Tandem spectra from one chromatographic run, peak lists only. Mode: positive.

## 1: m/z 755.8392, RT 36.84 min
Ion m/z  norm. int.
59.049  59
81.031  64
87.044  43
99.081  76
101.060  40
103.075  61
115.075  37
117.091  100
186.124  37
208.137  39
233.177  36
389.251  52
433.277  61
447.293  71
491.321  45
505.334  56
549.361  50
563.376  61
607.403  48
621.417  47
665.445  61
723.488  49

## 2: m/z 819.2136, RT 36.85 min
Ion m/z  norm. int.
73.028  43
81.031  49
87.044  49
89.060  60
99.080  56
101.060  45
101.097  38
103.075  94
115.075  67
117.091  100
147.101  46
161.117  47
208.137  33
389.251  34
433.277  38
491.320  39
549.362  43
607.402  33
651.431  38
665.446  35
709.471  35
819.215  81

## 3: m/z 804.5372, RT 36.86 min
Ion m/z  norm. int.
81.031  47
99.080  81
101.060  34
103.075  79
115.076  47
117.091  100
175.133  44
179.116  36
201.130  33
433.278  50
447.293  41
491.318  61
505.334  39
549.361  60
563.375  34
593.386  34
607.402  58
665.445  53
709.470  46
723.485  35
767.512  37
804.540  87

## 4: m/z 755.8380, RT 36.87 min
Ion m/z  norm. int.
59.049  42
81.031  70
99.080  47
101.060  35
103.075  44
115.076  51
117.091  100
175.133  39
186.123  46
243.158  35
389.252  53
433.277  48
447.293  48
491.320  40
505.334  53
549.359  46
563.377  44
607.403  49
621.416  37
665.444  44
723.486  49
755.841  55

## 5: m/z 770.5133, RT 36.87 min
Ion m/z  norm. int.
59.049  38
73.029  35
81.031  39
87.044  30
89.060  31
99.080  66
101.060  45
103.075  55
115.075  42
117.091  81
129.091  29
175.133  28
233.176  33
266.178  29
389.250  30
424.272  27
447.293  34
453.293  28
491.318  29
549.361  28
607.402  28
770.516  100

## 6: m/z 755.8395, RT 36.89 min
Ion m/z  norm. int.
59.049  37
81.031  93
89.060  40
99.081  52
101.060  39
103.075  74
115.076  42
117.091  100
175.134  39
186.124  49
233.176  38
389.251  39
433.277  42
447.293  47
491.320  49
505.334  45
563.377  47
607.403  51
621.418  43
665.444  40
723.488  38
755.841  98

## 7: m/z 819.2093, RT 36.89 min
Ion m/z  norm. int.
81.031  33
87.044  28
87.080  24
89.060  40
99.081  44
101.060  38
103.076  57
115.075  41
117.091  59
161.117  24
175.133  31
375.235  24
433.277  27
447.291  28
491.319  31
505.334  29
549.361  30
593.388  29
607.405  24
651.430  26
709.470  30
819.215  100

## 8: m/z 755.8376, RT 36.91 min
Ion m/z  norm. int.
59.049  43
81.031  63
89.060  38
99.080  71
101.060  36
103.075  48
115.075  48
117.091  92
161.117  29
175.133  37
186.124  34
389.251  40
433.277  30
447.292  32
491.320  35
505.333  41
549.361  42
563.376  38
607.403  42
665.447  39
723.483  36
755.841  100

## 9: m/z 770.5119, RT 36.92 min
Ion m/z  norm. int.
59.049  20
81.031  34
87.044  27
89.060  31
99.080  29
101.060  17
103.075  35
115.075  19
117.091  53
129.091  24
161.117  17
233.175  17
266.179  18
433.277  24
447.292  24
491.319  20
549.362  19
563.376  19
607.401  18
651.427  17
665.443  21
770.516  100

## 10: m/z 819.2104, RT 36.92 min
Ion m/z  norm. int.
59.049  30
73.028  22
81.031  35
87.044  30
89.059  40
99.081  49
101.060  39
103.075  53
115.076  41
117.091  59
129.091  23
143.107  20
147.102  20
161.117  24
447.293  20
491.320  23
549.360  25
607.402  27
651.428  26
665.444  21
723.486  19
819.214  100

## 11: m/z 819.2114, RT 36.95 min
Ion m/z  norm. int.
59.049  26
81.031  38
87.044  24
89.060  31
99.080  44
101.059  36
103.075  44
115.075  44
117.091  70
129.091  22
143.107  22
179.116  19
433.277  24
491.320  20
505.336  20
549.362  20
593.386  21
607.402  21
651.430  24
665.444  21
709.470  22
819.214  100

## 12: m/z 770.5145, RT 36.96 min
Ion m/z  norm. int.
59.049  18
73.028  15
81.031  29
87.044  19
87.080  13
89.060  28
99.080  29
101.060  22
103.075  25
115.076  19
117.091  38
129.091  12
133.086  12
143.108  12
433.275  15
447.293  15
491.319  13
549.361  13
607.400  14
665.444  15
767.514  12
770.517  100

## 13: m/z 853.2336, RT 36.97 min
Ion m/z  norm. int.
81.031  40
99.081  54
101.060  45
103.075  63
115.076  75
117.091  100
161.118  43
175.133  34
186.124  33
433.277  34
491.318  41
535.346  33
549.362  37
593.387  51
607.402  49
651.430  34
665.446  36
709.470  33
723.486  35
767.513  32
811.536  33
853.236  51

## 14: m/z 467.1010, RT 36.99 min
Ion m/z  norm. int.
73.046  3
88.047  3
101.073  3
104.045  3
177.111  3
212.117  3
212.236  3
213.111  3
215.101  3
242.040  3
260.157  3
261.144  3
277.138  3
303.064  4
311.084  3
360.034  3
361.022  4
361.035  5
380.428  5
424.148  3
465.223  3
467.101  100

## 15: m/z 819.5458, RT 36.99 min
Ion m/z  norm. int.
59.049  26
81.031  41
87.044  29
89.060  37
99.081  58
101.060  41
103.075  60
115.075  53
117.091  78
129.091  25
133.087  26
147.101  22
161.117  30
175.132  25
219.160  23
491.318  27
593.387  23
651.428  24
665.444  26
723.485  23
767.513  30
819.549  100

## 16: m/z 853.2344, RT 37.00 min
Ion m/z  norm. int.
59.049  38
81.031  44
99.080  77
101.060  54
103.076  81
115.076  73
117.091  100
147.102  36
161.117  36
186.124  38
433.277  47
491.319  52
535.345  40
549.362  53
593.388  43
607.404  40
651.428  52
709.471  46
723.486  46
767.514  34
811.540  35
853.236  36

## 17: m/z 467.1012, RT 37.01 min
Ion m/z  norm. int.
67.055  3
69.070  2
73.048  2
83.086  2
85.101  2
89.060  4
92.057  1
111.118  2
142.118  1
149.046  1
209.113  1
210.113  1
212.238  1
229.034  1
254.059  1
275.038  1
283.172  2
327.979  2
362.025  1
465.224  1
465.263  1
467.102  100

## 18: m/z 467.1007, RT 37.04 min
Ion m/z  norm. int.
57.069  1
73.046  1
90.978  3
101.072  1
109.101  2
137.132  3
213.063  2
231.043  1
239.150  3
261.045  2
301.178  2
311.091  2
343.020  2
361.027  6
362.022  3
372.260  2
380.427  2
421.157  2
464.294  2
465.300  2
465.345  2
467.103  100

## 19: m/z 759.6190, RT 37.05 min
Ion m/z  norm. int.
59.049  5
73.028  4
81.031  6
87.044  3
89.060  5
99.081  3
101.060  5
101.071  34
102.128  3
103.076  6
115.076  4
117.091  7
249.195  3
389.251  4
433.277  3
447.294  5
505.335  3
531.413  5
593.385  4
679.460  3
709.472  3
759.622  100

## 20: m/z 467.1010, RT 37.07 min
Ion m/z  norm. int.
57.071  2
71.085  2
89.059  6
95.085  2
109.101  3
173.094  2
180.139  2
181.126  2
189.159  2
212.237  2
213.239  2
226.044  2
329.150  2
329.169  2
334.140  2
343.014  3
355.154  2
361.026  2
362.022  3
373.234  2
380.421  3
467.102  100

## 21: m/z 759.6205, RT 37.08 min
Ion m/z  norm. int.
81.031  5
85.065  3
87.044  3
89.059  4
99.081  3
101.061  3
101.071  22
102.128  3
103.076  5
115.076  3
117.091  6
433.277  4
447.292  4
491.318  3
505.334  3
531.412  4
549.362  3
563.378  2
607.399  3
621.418  3
665.442  3
759.622  100

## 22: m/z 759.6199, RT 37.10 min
Ion m/z  norm. int.
59.049  5
81.031  3
87.044  3
89.060  5
99.081  6
101.060  4
101.071  19
103.075  5
115.076  3
117.091  9
161.117  3
249.193  2
447.293  4
491.320  4
505.334  5
531.412  5
549.362  3
563.378  3
665.444  3
709.473  3
756.174  3
759.623  100

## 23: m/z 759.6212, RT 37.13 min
Ion m/z  norm. int.
59.049  5
73.029  3
81.031  5
87.044  3
99.081  4
101.059  5
101.071  12
103.075  5
115.075  3
117.091  8
249.195  4
375.236  3
433.278  3
447.293  4
505.335  3
531.414  6
549.361  3
607.404  4
665.444  3
679.460  3
756.174  3
759.623  100

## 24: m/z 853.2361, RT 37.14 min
Ion m/z  norm. int.
59.049  39
81.031  43
87.044  36
99.080  83
101.060  51
103.076  100
115.076  83
117.091  81
147.101  37
161.117  37
433.278  42
477.302  36
491.318  48
549.361  43
593.386  36
607.402  51
651.429  53
709.471  52
723.486  38
753.494  37
767.515  41
853.240  76

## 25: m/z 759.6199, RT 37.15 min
Ion m/z  norm. int.
59.049  4
73.028  3
81.031  4
87.044  2
89.061  3
99.080  3
101.060  4
101.071  10
103.076  6
115.076  4
117.091  6
249.195  3
375.236  3
433.278  2
447.295  4
491.320  3
505.334  3
531.413  6
549.365  3
621.417  3
757.031  3
759.623  100

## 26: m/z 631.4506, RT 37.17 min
Ion m/z  norm. int.
90.977  11
299.258  4
563.464  100
564.468  37
565.472  8

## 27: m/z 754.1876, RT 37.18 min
Ion m/z  norm. int.
59.049  44
81.031  63
87.044  40
89.060  41
99.080  60
101.060  40
103.075  45
115.075  46
117.091  100
175.133  37
186.124  37
433.278  38
447.293  52
491.319  36
505.335  54
549.361  48
563.377  33
607.403  48
615.499  37
621.419  35
665.445  45
723.486  52

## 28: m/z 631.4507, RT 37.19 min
Ion m/z  norm. int.
90.976  15
563.464  100
564.470  37
565.472  8

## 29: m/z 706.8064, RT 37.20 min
Ion m/z  norm. int.
59.049  43
81.031  100
87.044  59
89.060  51
99.081  50
103.075  47
115.075  54
117.091  91
186.124  92
208.137  43
233.175  53
273.188  55
389.250  82
433.276  53
447.294  73
505.333  58
563.376  61
607.399  58
621.418  53
643.528  45
665.445  51
706.808  84

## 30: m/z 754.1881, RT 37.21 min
Ion m/z  norm. int.
59.049  43
81.031  56
89.060  45
99.080  56
101.060  36
103.075  44
115.076  47
117.091  100
161.118  35
186.124  34
233.175  35
389.250  39
433.277  39
447.292  43
491.319  39
505.334  53
549.361  44
563.376  45
607.402  41
621.418  38
665.444  43
723.485  39

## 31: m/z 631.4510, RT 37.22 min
Ion m/z  norm. int.
90.977  14
563.465  100
564.469  41
565.471  8

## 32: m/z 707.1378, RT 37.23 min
Ion m/z  norm. int.
59.049  47
81.031  65
89.060  44
99.080  45
103.076  39
115.075  44
117.091  61
175.134  44
186.124  62
233.174  48
244.165  39
273.188  49
389.252  74
447.295  64
505.335  53
563.376  51
575.465  55
607.398  46
621.416  41
643.527  49
679.457  45
707.142  100

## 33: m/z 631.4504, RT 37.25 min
Ion m/z  norm. int.
90.976  11
563.465  100
564.469  34
565.471  9

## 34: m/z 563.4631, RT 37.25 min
Ion m/z  norm. int.
59.048  9
90.978  17
101.072  9
109.101  10
195.125  20
196.102  14
198.048  10
226.952  9
257.248  17
263.101  9
281.298  11
307.222  15
313.273  12
467.378  31
468.368  9
493.329  9
493.350  55
494.355  21
495.354  12
543.352  9
561.399  27
563.464  100

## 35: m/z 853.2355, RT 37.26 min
Ion m/z  norm. int.
59.049  37
81.031  45
99.080  76
101.060  38
103.075  79
115.076  55
117.091  93
161.117  41
175.134  35
208.138  37
433.278  46
491.319  61
535.345  46
549.360  44
593.389  45
607.403  61
651.428  54
665.444  54
695.456  35
709.470  60
767.515  40
853.237  100

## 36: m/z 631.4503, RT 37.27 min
Ion m/z  norm. int.
90.977  14
563.465  100
564.469  37
565.473  8

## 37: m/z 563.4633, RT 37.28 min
Ion m/z  norm. int.
71.085  20
81.070  9
97.102  17
101.075  10
109.100  13
137.132  13
156.017  9
195.125  10
209.113  11
226.950  28
285.240  14
313.272  23
314.148  9
321.240  11
399.174  9
467.376  36
468.384  21
493.351  55
494.354  24
561.400  38
561.501  10
563.464  100

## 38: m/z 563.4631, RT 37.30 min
Ion m/z  norm. int.
83.086  13
89.061  16
109.101  13
195.099  10
211.094  19
214.890  11
226.951  16
285.243  30
290.122  11
313.270  28
314.277  11
447.288  13
467.372  54
468.374  20
493.349  52
494.359  20
504.321  13
523.364  11
525.405  12
561.399  52
561.519  16
563.462  100

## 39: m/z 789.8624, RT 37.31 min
Ion m/z  norm. int.
59.049  48
81.031  52
87.080  46
99.081  95
101.060  47
103.076  77
115.075  79
117.091  100
226.952  98
389.251  49
433.279  51
491.320  63
505.335  46
549.360  83
563.377  55
589.480  66
607.403  69
651.427  51
665.445  75
709.470  48
723.485  65
789.863  60

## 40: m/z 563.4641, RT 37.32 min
Ion m/z  norm. int.
84.088  7
85.065  7
101.070  7
123.089  7
195.096  8
223.131  7
226.952  10
246.184  7
252.127  10
281.296  9
299.259  17
311.257  7
313.274  26
335.264  7
467.374  45
468.379  16
493.350  37
494.349  11
505.360  9
561.395  35
561.523  7
563.463  100

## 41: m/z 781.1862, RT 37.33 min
Ion m/z  norm. int.
59.049  12
73.028  14
81.031  27
87.044  16
89.059  13
99.081  24
101.060  19
103.075  24
115.076  20
117.091  24
357.069  13
375.235  16
433.278  14
491.319  16
505.334  16
549.362  18
563.378  12
607.404  18
651.429  12
665.444  19
717.600  16
781.188  100

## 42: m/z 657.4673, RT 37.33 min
Ion m/z  norm. int.
90.977  7
296.819  3
589.480  100
590.484  44
591.487  12

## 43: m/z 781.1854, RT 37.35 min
Ion m/z  norm. int.
59.049  7
81.031  10
87.044  7
89.060  7
99.081  9
101.060  9
103.076  12
115.076  15
117.091  20
356.070  7
357.069  9
389.252  7
433.278  8
491.319  8
505.334  8
549.361  8
607.403  10
665.444  7
709.468  7
717.599  9
723.485  7
781.188  100

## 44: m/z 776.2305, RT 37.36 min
Ion m/z  norm. int.
99.081  8
103.075  8
115.076  8
117.091  8
223.064  17
267.000  8
281.052  18
285.010  9
297.082  8
299.062  21
341.017  22
342.019  7
355.070  100
356.071  37
357.068  23
359.028  25
360.029  7
371.101  18
372.101  7
429.089  18
430.091  8
773.609  10

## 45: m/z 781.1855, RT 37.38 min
Ion m/z  norm. int.
59.049  6
81.031  9
99.081  7
101.060  5
103.075  9
115.076  7
117.091  9
355.069  12
356.070  8
357.068  12
358.070  5
389.251  5
447.292  5
491.318  7
505.334  5
549.360  7
563.376  5
607.404  5
651.429  5
665.442  6
723.484  5
781.187  100

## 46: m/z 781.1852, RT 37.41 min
Ion m/z  norm. int.
59.049  5
73.028  4
81.031  9
87.044  6
89.060  5
99.080  8
101.060  5
103.075  8
115.076  8
117.091  11
355.069  10
356.071  7
357.068  10
358.069  4
447.293  6
505.335  6
549.359  4
563.376  5
607.404  6
621.419  4
665.442  6
781.187  100

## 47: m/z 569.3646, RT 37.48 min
Ion m/z  norm. int.
67.054  10
139.036  9
193.084  20
195.100  14
198.049  12
211.057  11
211.094  97
212.097  17
223.131  10
251.129  9
267.120  24
297.276  9
313.274  100
314.278  20
335.255  39
407.277  45
408.277  13
449.323  26
463.339  22
505.352  13
507.365  41
523.359  26

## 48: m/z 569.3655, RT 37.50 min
Ion m/z  norm. int.
71.086  14
79.016  9
95.085  9
138.030  9
193.084  28
211.056  14
211.095  100
212.098  14
223.131  13
257.248  12
267.123  12
313.275  75
314.277  15
335.255  22
407.277  34
408.281  8
449.325  27
463.339  14
505.349  14
507.365  26
523.361  19
567.496  7

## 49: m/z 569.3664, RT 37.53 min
Ion m/z  norm. int.
88.076  18
95.086  8
109.102  8
138.028  11
139.036  8
193.084  23
211.058  16
211.094  100
212.098  13
223.131  16
257.246  14
267.122  13
313.273  68
335.258  19
351.213  9
407.277  41
408.284  9
449.324  21
463.299  11
505.352  13
507.364  21
523.360  14

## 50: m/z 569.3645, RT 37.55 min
Ion m/z  norm. int.
79.017  8
83.085  12
193.084  25
195.100  13
198.051  8
211.060  14
211.094  100
212.097  12
223.131  15
267.121  11
313.274  68
314.277  20
335.256  14
407.277  44
408.280  17
449.324  33
463.303  9
463.341  11
505.348  16
507.365  20
523.360  21
524.364  8

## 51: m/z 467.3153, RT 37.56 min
Ion m/z  norm. int.
67.054  5
81.068  6
83.086  9
89.061  12
95.084  7
97.101  5
109.101  21
111.118  4
115.075  4
173.117  4
189.016  4
212.239  9
227.096  5
233.006  5
241.212  5
267.122  5
316.180  4
340.169  4
380.424  9
464.426  6
465.431  4
467.314  100

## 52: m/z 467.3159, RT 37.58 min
Ion m/z  norm. int.
58.065  3
67.054  5
71.086  8
81.070  5
95.084  4
96.089  7
97.102  3
109.101  11
123.120  4
125.094  3
128.071  3
212.239  5
213.239  3
216.144  3
219.056  3
304.185  3
380.425  7
464.447  3
465.232  3
465.362  3
465.427  5
467.316  100

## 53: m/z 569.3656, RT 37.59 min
Ion m/z  norm. int.
71.086  8
79.015  9
83.085  11
88.076  12
193.083  33
195.099  12
211.058  23
211.095  100
212.098  15
257.247  10
267.120  20
311.256  8
313.273  97
314.275  16
335.256  28
407.275  40
449.326  22
463.338  22
505.346  15
506.356  9
507.368  27
523.357  18

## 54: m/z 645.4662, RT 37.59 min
Ion m/z  norm. int.
85.065  4
89.060  4
90.976  17
101.072  4
219.160  4
491.319  3
507.368  5
508.369  3
577.480  100
578.483  44
579.487  9
642.536  6
643.542  4

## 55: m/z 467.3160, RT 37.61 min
Ion m/z  norm. int.
62.983  2
67.055  2
72.088  2
81.069  4
85.063  2
89.060  2
93.073  3
106.075  2
109.101  6
115.075  2
123.113  2
137.095  2
143.016  2
153.165  2
213.116  2
215.036  3
254.251  2
279.156  2
285.183  2
464.395  3
465.446  2
467.317  100

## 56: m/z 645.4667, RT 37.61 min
Ion m/z  norm. int.
59.049  5
73.029  4
81.031  5
90.977  12
117.090  5
301.212  3
433.278  4
507.361  4
577.480  100
578.484  41
579.488  13
642.530  6
643.542  5

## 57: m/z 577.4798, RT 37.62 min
Ion m/z  norm. int.
59.049  5
69.070  5
71.085  4
87.043  3
88.074  5
89.061  6
97.103  6
101.072  6
193.197  3
195.098  24
213.147  4
250.184  3
279.193  6
300.230  3
313.275  21
507.365  100
508.370  40
509.374  7
575.369  4
575.418  8
575.534  5
577.482  29

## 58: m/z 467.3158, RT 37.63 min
Ion m/z  norm. int.
57.069  3
81.070  4
89.058  2
101.069  2
109.100  4
110.105  3
111.116  2
115.085  2
133.083  3
194.131  2
200.239  2
215.035  2
216.040  2
246.169  2
300.052  2
301.162  2
326.045  2
365.092  2
380.422  5
424.455  2
465.391  2
467.317  100

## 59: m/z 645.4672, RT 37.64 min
Ion m/z  norm. int.
90.977  16
301.210  3
507.368  4
577.480  100
578.485  33
579.488  11

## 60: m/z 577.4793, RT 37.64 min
Ion m/z  norm. int.
67.054  3
113.098  4
195.099  40
200.887  3
200.909  3
201.111  4
219.161  5
251.130  4
256.262  4
260.167  4
298.282  4
299.263  4
313.275  11
319.220  3
354.322  4
507.365  100
508.368  54
509.373  9
574.519  3
575.411  24
575.540  5
577.483  29

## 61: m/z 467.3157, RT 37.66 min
Ion m/z  norm. int.
71.085  1
72.080  1
73.030  3
83.049  1
83.086  2
85.101  2
89.059  1
95.085  2
97.101  1
101.059  1
109.101  4
113.095  1
115.034  1
123.116  2
133.088  1
170.988  1
200.237  1
268.945  1
309.127  1
446.440  1
465.430  1
467.316  100

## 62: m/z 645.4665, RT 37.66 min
Ion m/z  norm. int.
90.977  11
507.366  3
577.480  100
578.484  43
579.487  8

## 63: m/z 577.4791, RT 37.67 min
Ion m/z  norm. int.
81.070  10
85.101  5
180.124  10
195.100  29
213.130  4
237.145  4
279.191  5
295.228  4
313.272  26
326.272  5
328.256  3
389.251  3
454.369  5
507.365  100
508.369  42
509.370  18
539.501  4
545.452  4
546.449  5
575.375  4
575.412  9
577.480  78

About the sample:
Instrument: maXis
Run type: blank
Study: Dataset Creation from GNPS Molcular Networking - Pseudomonas, streptomycetes, and Nocardia spp.
Accession: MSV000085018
